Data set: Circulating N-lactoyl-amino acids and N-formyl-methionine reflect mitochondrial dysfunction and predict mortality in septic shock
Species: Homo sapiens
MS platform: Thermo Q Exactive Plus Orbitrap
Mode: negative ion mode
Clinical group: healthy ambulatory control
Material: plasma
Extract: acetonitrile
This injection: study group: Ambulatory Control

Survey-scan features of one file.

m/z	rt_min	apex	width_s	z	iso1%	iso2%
225.070	1.46	6.5e5	5	2	25	-
173.987	1.46	6.3e5	5	-	-	-
295.228	1.46	6.2e5	5	1	17	-
237.150	1.46	6.0e5	5	1	13	-
98.025	1.46	5.9e5	21	-	-	-
299.259	1.46	5.6e5	5	1	17	-
269.212	1.46	5.3e5	6	1	17	-
291.125	1.46	3.3e5	5	2	39	-
583.256	1.46	2.9e5	4	-	-	-
366.073	1.46	2.7e5	5	-	-	-
555.442	1.46	2.4e5	5	-	-	-
130.066	1.46	2.4e5	6	-	-	-
293.213	1.46	2.3e5	6	-	-	-
251.202	1.46	2.1e5	4	-	-	-
146.061	1.46	2.1e5	5	-	-	-
419.208	1.46	1.9e5	5	-	-	-
238.078	1.46	1.9e5	4	-	-	-
524.124	1.46	1.6e5	5	-	-	-
385.169	1.46	1.4e5	7	-	-	-
190.051	1.46	1.3e5	5	-	-	-
337.238	1.46	9.9e4	13	-	-	-
176.072	1.46	9.8e4	9	-	-	-
277.145	1.46	8.7e4	7	-	-	-
159.058	1.46	8.6e4	5	-	-	-
235.134	1.46	7.2e4	6	-	-	-
382.068	1.46	6.0e4	5	-	-	-
185.155	1.48	4.2e5	5	1	18	-
267.197	1.48	2.9e5	6	1	18	-
155.874	1.48	2.0e5	5	-	-	-
329.176	1.48	1.9e5	7	-	-	-
223.134	1.48	1.8e5	5	-	-	-
237.186	1.48	1.3e5	7	-	-	-
431.317	1.48	1.3e5	13	1	35	-
225.060	1.48	1.1e5	5	-	-	-
136.040	1.48	8.6e4	45	-	-	-
501.396	1.48	8.4e4	7	-	-	-
281.176	1.48	5.9e4	6	-	-	-
319.228	1.48	5.8e4	6	-	-	-
573.453	1.50	6.1e5	8	1	40	-
271.228	1.50	6.0e5	8	1	16	-
87.045	1.50	5.7e5	18	-	-	-
575.469	1.50	5.0e5	8	1	38	-
892.607	1.50	4.0e5	5	1	56	-
212.075	1.50	3.2e5	110	-	-	-
577.485	1.50	3.0e5	8	1	35	-
257.046	1.50	2.7e5	6	-	-	-
852.614	1.50	2.7e5	6	1	55	-
311.223	1.50	2.3e5	7	-	-	-
847.560	1.50	1.9e5	6	1	50	-
890.592	1.50	1.7e5	5	1	66	-
331.192	1.50	1.7e5	7	-	-	-
850.598	1.50	1.4e5	5	1	74	-
149.134	1.50	1.2e5	6	-	-	-
849.575	1.50	1.0e5	6	-	-	-
96.067	1.50	9.5e4	5	-	-	-
854.589	1.50	8.2e4	7	1	80	-
257.213	1.50	5.9e4	8	-	-	-
227.129	1.50	4.3e4	5	-	-	-
313.079	1.50	4.1e4	19	-	-	-
221.155	1.52	6.5e5	8	1	19	-
772.529	1.52	4.9e5	6	1	46	-
243.197	1.52	4.6e5	8	1	14	-
838.560	1.52	4.2e5	7	1	51	-
823.561	1.52	3.6e5	7	-	-	-
309.171	1.52	2.8e5	7	1	19	-
162.020	1.52	2.4e5	7	-	-	-
220.147	1.52	2.2e5	6	-	-	-
826.598	1.52	2.0e5	6	-	-	-
209.118	1.52	2.0e5	7	-	-	-
473.364	1.52	1.9e5	7	1	32	-
279.124	1.52	1.8e5	8	-	-	-
571.437	1.52	1.6e5	7	-	-	-
242.140	1.52	1.1e5	6	-	-	-
265.181	1.52	1.1e5	7	-	-	-
287.223	1.52	1.1e5	11	-	-	-
404.208	1.52	1.0e5	6	-	-	-
269.140	1.52	1.0e5	8	-	-	-
90.733	1.52	9.8e4	5	-	-	-
521.422	1.52	9.3e4	9	-	-	-
545.422	1.52	9.2e4	8	-	-	-
549.453	1.52	9.2e4	8	-	-	-
237.077	1.52	8.4e4	7	-	-	-
579.500	1.52	8.3e4	8	-	-	-
447.349	1.52	8.3e4	7	-	-	-
312.255	1.52	8.0e4	6	-	-	-
329.153	1.52	5.0e4	7	-	-	-
263.093	1.52	4.4e4	6	-	-	-
551.469	1.52	4.3e4	7	-	-	-
233.155	1.52	3.7e4	78	-	-	-
234.125	1.52	3.5e4	6	-	-	-
239.166	1.54	7.0e5	7	1	12	-
591.463	1.54	6.9e5	7	1	37	-
774.544	1.54	5.7e5	6	1	48	-
445.333	1.54	5.0e5	6	1	31	-
102.064	1.54	2.5e5	26	-	-	-
173.072	1.54	2.1e5	9	-	-	-
825.579	1.54	1.9e5	8	-	-	-
414.302	1.54	1.7e5	6	-	-	-
790.536	1.54	1.7e5	6	-	-	-
720.498	1.54	1.5e5	5	-	-	-
135.056	1.54	1.5e5	9	-	-	-
589.448	1.54	1.5e5	8	1	42	-
517.390	1.54	1.4e5	7	1	38	-
519.406	1.54	1.3e5	8	-	-	-
279.996	1.54	1.1e5	7	-	-	-
93.035	1.54	1.0e5	9	-	-	-
368.281	1.54	1.0e5	5	-	-	-
207.103	1.54	9.6e4	8	-	-	-
443.317	1.54	8.5e4	7	-	-	-
152.986	1.54	7.9e4	6	-	-	-
491.375	1.54	7.6e4	8	-	-	-
227.166	1.54	7.5e4	11	-	-	-
229.181	1.54	6.8e4	11	-	-	-
196.025	1.54	6.2e4	5	-	-	-
139.007	1.54	5.5e4	5	-	-	-
766.540	1.55	6.4e5	5	1	54	13
738.509	1.55	6.2e5	5	1	48	28
85.005	1.55	5.2e5	15	-	-	-
764.523	1.55	3.6e5	5	1	39	-
429.301	1.55	3.6e5	6	-	-	-
284.223	1.55	3.1e5	6	-	-	-
814.561	1.55	2.6e5	6	1	46	-
90.734	1.55	2.2e5	5	-	-	-
412.286	1.55	2.2e5	6	-	-	-
726.545	1.55	2.1e5	5	-	-	-
295.119	1.55	2.0e5	5	-	-	-
827.596	1.55	1.8e5	11	1	45	-
171.012	1.55	1.6e5	6	-	-	-
373.275	1.55	1.1e5	7	-	-	-
567.463	1.55	1.1e5	8	-	-	-
830.592	1.55	1.0e5	8	-	-	-
547.437	1.55	9.7e4	8	-	-	-
225.008	1.55	9.1e4	5	-	-	-
147.118	1.55	7.7e4	5	-	-	-
489.359	1.55	6.5e4	9	-	-	-
181.124	1.55	6.3e4	8	-	-	-
419.317	1.55	5.7e4	5	-	-	-
309.207	1.55	5.5e4	11	-	-	-
439.344	1.55	3.4e4	5	-	-	-
279.614	1.57	3.6e5	6	2	35	-
223.061	1.57	2.0e5	5	-	-	-
246.075	1.57	1.7e5	5	-	-	-
191.108	1.57	1.4e5	13	-	-	-
743.543	1.57	1.3e5	5	-	-	-
802.561	1.57	1.2e5	7	1	61	-
387.185	1.57	1.1e5	7	-	-	-
539.432	1.57	1.0e5	7	-	-	-
228.124	1.57	9.6e4	5	-	-	-
565.448	1.57	8.8e4	7	-	-	-
790.562	1.57	8.7e4	6	-	-	-
153.056	1.57	7.8e4	6	-	-	-
463.344	1.57	7.5e4	7	-	-	-
211.025	1.57	7.4e4	9	-	-	-
219.066	1.57	6.7e4	8	-	-	-
255.114	1.57	5.0e4	13	-	-	-
607.459	1.57	4.0e4	6	-	-	-
148.041	1.59	6.0e5	6	-	-	-
227.997	1.59	4.6e5	7	-	-	-
167.035	1.59	4.4e5	5	-	-	-
155.108	1.59	2.6e5	6	-	-	-
128.035	1.59	2.4e5	9	-	-	-
92.035	1.59	2.4e5	18	-	-	-
121.102	1.59	2.1e5	5	-	-	-
537.417	1.59	2.1e5	6	1	35	-
315.254	1.59	1.7e5	6	-	-	-
313.239	1.59	1.3e5	13	-	-	-
82.954	1.59	1.0e5	7	-	-	-
195.103	1.59	9.8e4	7	-	-	-
203.997	1.59	9.4e4	6	-	-	-
194.046	1.59	8.9e4	4	-	-	-
535.401	1.59	7.3e4	5	-	-	-
461.328	1.59	7.3e4	6	-	-	-
509.385	1.59	6.6e4	5	-	-	-
465.359	1.59	5.6e4	5	-	-	-
251.129	1.59	4.8e4	7	-	-	-
792.575	1.59	4.5e4	5	-	-	-
123.057	1.59	3.8e4	7	-	-	-
151.040	1.61	6.5e5	5	-	-	-
325.202	1.61	5.9e5	5	-	-	-
202.051	1.61	5.2e5	5	-	-	-
163.040	1.61	5.0e5	5	-	-	-
509.289	1.61	4.9e5	4	1	28	-
280.622	1.61	4.7e5	4	-	-	-
314.104	1.61	4.0e5	5	-	-	-
211.134	1.61	3.4e5	6	-	-	-
221.082	1.61	3.0e5	5	-	-	-
857.519	1.61	2.3e5	4	1	49	-
181.087	1.61	2.3e5	7	-	-	-
507.273	1.61	2.2e5	4	-	-	-
163.077	1.61	2.1e5	11	-	-	-
327.218	1.61	2.0e5	5	-	-	-
253.145	1.61	2.0e5	5	-	-	-
861.551	1.61	1.9e5	5	-	-	-
199.134	1.61	1.7e5	6	-	-	-
465.286	1.61	1.6e5	4	-	-	-
361.179	1.61	1.5e5	4	-	-	-
417.286	1.61	1.4e5	4	-	-	-
883.535	1.61	1.4e5	4	-	-	-
483.273	1.61	1.3e5	4	-	-	-
97.066	1.61	1.2e5	5	-	-	-
111.082	1.61	1.2e5	4	-	-	-
199.098	1.61	1.1e5	6	-	-	-
224.971	1.61	1.1e5	8	-	-	-
161.061	1.61	1.1e5	5	-	-	-
835.535	1.61	1.0e5	5	-	-	-
461.368	1.61	9.8e4	5	-	-	-
389.270	1.61	9.3e4	9	-	-	-
430.296	1.61	8.6e4	5	-	-	-
377.161	1.61	7.0e4	14	-	-	-
285.207	1.61	6.9e4	13	-	-	-
197.049	1.61	6.9e4	9	-	-	-
361.205	1.61	6.8e4	7	-	-	-
219.078	1.61	6.4e4	6	-	-	-
391.177	1.61	6.1e4	12	-	-	-
169.087	1.61	5.9e4	19	-	-	-
233.067	1.61	5.7e4	8	-	-	-
205.051	1.61	5.2e4	7	-	-	-
84.951	1.61	5.1e4	5	-	-	-
437.328	1.61	4.5e4	5	-	-	-
94.005	1.61	4.0e4	15	-	-	-
172.040	1.61	3.8e4	32	-	-	-
487.343	1.61	3.8e4	6	-	-	-
423.239	1.61	3.4e4	6	-	-	-
498.290	1.63	6.0e5	5	1	26	-
759.566	1.63	4.8e5	6	1	52	-
538.352	1.63	3.3e5	5	-	-	-
317.070	1.63	2.0e5	13	-	-	-
787.598	1.63	1.8e5	6	1	39	-
733.551	1.63	1.7e5	6	1	41	-
464.314	1.63	1.6e5	6	-	-	-
151.051	1.63	1.2e5	6	-	-	-
744.566	1.63	9.4e4	5	-	-	-
747.566	1.63	8.7e4	6	-	-	-
149.025	1.63	8.1e4	9	-	-	-
742.548	1.63	7.7e4	4	-	-	-
789.612	1.63	6.8e4	6	-	-	-
134.061	1.63	6.2e4	8	-	-	-
263.129	1.63	5.9e4	7	-	-	-
329.234	1.63	4.3e4	9	-	-	-
159.103	1.65	5.2e5	6	-	-	-
211.059	1.65	3.7e5	5	-	-	-
85.030	1.65	2.8e5	17	-	-	-
628.362	1.65	2.0e5	7	-	-	-
584.357	1.65	2.0e5	6	1	53	-
336.046	1.65	1.2e5	5	-	-	-
608.393	1.65	8.5e4	6	-	-	-
122.025	1.65	7.9e4	21	-	-	-
208.976	1.65	6.2e4	8	-	-	-
102.038	1.65	5.7e4	132	-	-	-
85.066	1.65	4.8e4	14	-	-	-
424.199	1.65	4.3e4	8	-	-	-
134.895	1.67	5.4e5	9	-	-	-
141.092	1.67	4.5e5	17	1	13	-
334.049	1.67	3.4e5	5	-	-	-
652.420	1.67	3.0e5	5	1	34	-
650.405	1.67	2.5e5	6	1	34	-
173.118	1.67	2.2e5	8	-	-	-
136.891	1.67	1.9e5	8	-	-	-
609.331	1.67	1.7e5	6	-	-	-
508.340	1.67	1.5e5	6	1	34	-
247.083	1.67	9.9e4	12	-	-	-
672.389	1.67	9.9e4	7	-	-	-
138.056	1.67	7.6e4	11	-	-	-
200.093	1.67	7.5e4	24	-	-	-
462.299	1.67	7.4e4	6	-	-	-
297.125	1.67	6.5e4	7	-	-	-
197.082	1.67	5.9e4	9	-	-	-
253.135	1.67	5.8e4	6	-	-	-
377.099	1.67	5.1e4	11	-	-	-
870.678	1.67	4.3e4	15	1	84	-
132.900	1.67	3.7e4	14	-	-	-
152.035	1.67	3.4e4	28	-	-	-
385.239	1.67	3.4e4	11	-	-	-
110.976	1.67	3.4e4	8	-	-	-
112.015	1.67	3.3e4	22	-	-	-
254.623	1.69	6.1e5	6	2	32	-
585.331	1.69	5.2e5	6	1	34	-
648.389	1.69	4.4e5	7	1	36	-
344.052	1.69	3.1e5	3	-	-	-
600.331	1.69	3.1e5	6	1	47	-
506.324	1.69	2.8e5	6	-	-	-
481.281	1.69	2.3e5	6	1	20	-
436.284	1.69	2.0e5	5	1	25	-
566.347	1.69	1.9e5	6	1	46	-
130.066	1.69	1.7e5	6	-	-	-
487.329	1.69	1.6e5	6	-	-	-
583.339	1.69	1.4e5	8	-	-	-
587.347	1.69	1.1e5	5	-	-	-
551.348	1.69	1.1e5	5	-	-	-
397.223	1.69	1.1e5	5	-	-	-
528.310	1.69	1.0e5	6	-	-	-
128.072	1.69	8.9e4	15	-	-	-
447.203	1.69	7.3e4	6	-	-	-
843.660	1.69	5.9e4	15	-	-	-
605.325	1.69	5.4e4	7	-	-	-
211.098	1.69	5.1e4	25	-	-	-
110.958	1.69	4.1e4	8	-	-	-
481.886	1.69	4.1e4	6	-	-	-
440.195	1.69	3.4e4	8	-	-	-
144.067	1.69	3.4e4	26	-	-	-
504.308	1.71	4.8e5	6	1	31	-
581.322	1.71	3.1e5	7	1	23	-
576.331	1.71	3.0e5	6	-	-	-
564.331	1.71	2.1e5	7	1	38	-
526.294	1.71	2.0e5	5	1	25	-
535.315	1.71	1.7e5	6	-	-	-
566.385	1.71	1.6e5	7	1	41	-
409.236	1.71	1.6e5	6	-	-	-
512.250	1.71	1.4e5	6	-	-	-
435.251	1.71	1.2e5	6	-	-	-
502.295	1.71	1.2e5	6	-	-	-
433.236	1.71	9.1e4	5	-	-	-
555.305	1.71	8.4e4	5	-	-	-
475.328	1.71	8.0e4	5	-	-	-
78.959	1.71	7.9e4	6	-	-	-
138.589	1.71	7.7e4	6	-	-	-
90.028	1.71	3.9e4	66	-	-	-
111.045	1.71	2.6e4	28	-	-	-
557.322	1.73	6.6e5	7	1	28	-
255.631	1.73	5.2e5	6	2	23	-
540.365	1.73	2.1e5	5	1	39	-
177.040	1.73	2.0e5	12	-	-	-
498.263	1.73	7.6e4	6	-	-	-
171.020	1.73	5.3e4	20	-	-	-
130.095	1.73	4.7e4	15	-	-	-
636.350	1.73	4.6e4	6	-	-	-
131.070	1.73	3.8e4	20	-	-	-
263.023	1.75	4.1e4	13	-	-	-
164.986	1.75	3.3e4	13	-	-	-
185.155	1.75	3.1e4	49	-	-	-
425.124	1.75	3.1e4	8	-	-	-
85.005	1.77	5.5e5	8	-	-	-
129.007	1.77	3.2e5	6	-	-	-
526.315	1.77	3.1e5	7	1	30	-
129.103	1.77	1.9e5	7	-	-	-
129.039	1.77	1.2e5	9	-	-	-
474.263	1.77	6.9e4	8	-	-	-
161.914	1.77	6.1e4	9	-	-	-
191.056	1.77	6.0e4	12	-	-	-
819.553	1.77	4.2e4	7	-	-	-
169.018	1.77	3.7e4	13	-	-	-
134.865	1.77	2.7e4	16	-	-	-
166.015	1.77	2.7e4	20	-	-	-
143.035	1.77	2.5e4	20	-	-	-
91.030	1.79	1.6e5	9	-	-	-
129.072	1.79	8.5e4	13	-	-	-
129.068	1.79	6.1e4	13	-	-	-
398.124	1.79	4.0e4	11	-	-	-
89.014	1.79	2.5e4	10	-	-	-
129.008	1.81	3.7e5	6	-	-	-
129.106	1.81	2.5e5	15	-	-	-
281.101	1.81	1.3e5	6	-	-	-
214.033	1.81	8.8e4	7	-	-	-
162.940	1.81	5.1e4	6	-	-	-
227.033	1.81	3.7e4	7	-	-	-
207.066	1.81	3.5e4	8	-	-	-
178.051	1.81	3.4e4	11	-	-	-
154.051	1.81	2.8e4	11	-	-	-
313.120	1.81	2.5e4	14	-	-	-
394.056	1.83	2.2e5	10	1	10	-
209.082	1.83	1.7e5	15	-	-	-
216.078	1.83	8.9e4	17	-	-	-
153.019	1.83	8.7e4	17	-	-	-
169.048	1.83	7.9e4	7	-	-	-
336.046	1.83	6.7e4	12	-	-	-
101.981	1.83	4.8e4	7	-	-	-
156.103	1.83	3.1e4	19	-	-	-
114.020	1.85	5.8e5	13	1	7	-
117.030	1.85	4.7e5	11	-	-	-
171.103	1.85	1.4e5	47	-	-	-
164.035	1.85	1.4e5	12	-	-	-
115.036	1.85	7.0e4	6	-	-	-
88.041	1.85	2.9e4	80	-	-	-
267.085	1.85	2.8e4	5	-	-	-
367.037	1.87	7.2e4	10	-	-	-
172.088	1.87	6.6e4	17	-	-	-
268.998	1.87	5.2e4	11	-	-	-
175.985	1.87	4.5e4	12	-	-	-
213.044	1.87	4.4e4	10	-	-	-
335.052	1.87	3.4e4	12	-	-	-
202.996	1.87	3.4e4	10	-	-	-
243.992	1.87	2.9e4	10	-	-	-
130.066	1.89	2.3e5	15	-	-	-
331.061	1.89	1.0e5	10	-	-	-
211.084	1.89	7.9e4	12	-	-	-
538.352	1.89	6.1e4	10	-	-	-
257.115	1.89	5.8e4	11	-	-	-
199.018	1.89	4.0e4	7	-	-	-
113.097	1.89	3.4e4	18	-	-	-
184.044	1.89	3.3e4	10	-	-	-
237.077	1.89	3.2e4	15	-	-	-
179.071	1.89	2.8e4	22	-	-	-
222.992	1.91	4.6e5	13	1	6	-
149.061	1.91	4.1e5	19	1	10	-
133.992	1.91	1.7e5	12	-	-	-
584.357	1.91	9.7e4	15	-	-	-
627.350	1.91	8.5e4	30	-	-	-
197.118	1.91	4.2e4	24	-	-	-
213.017	1.91	4.1e4	10	-	-	-
464.315	1.91	4.1e4	15	-	-	-
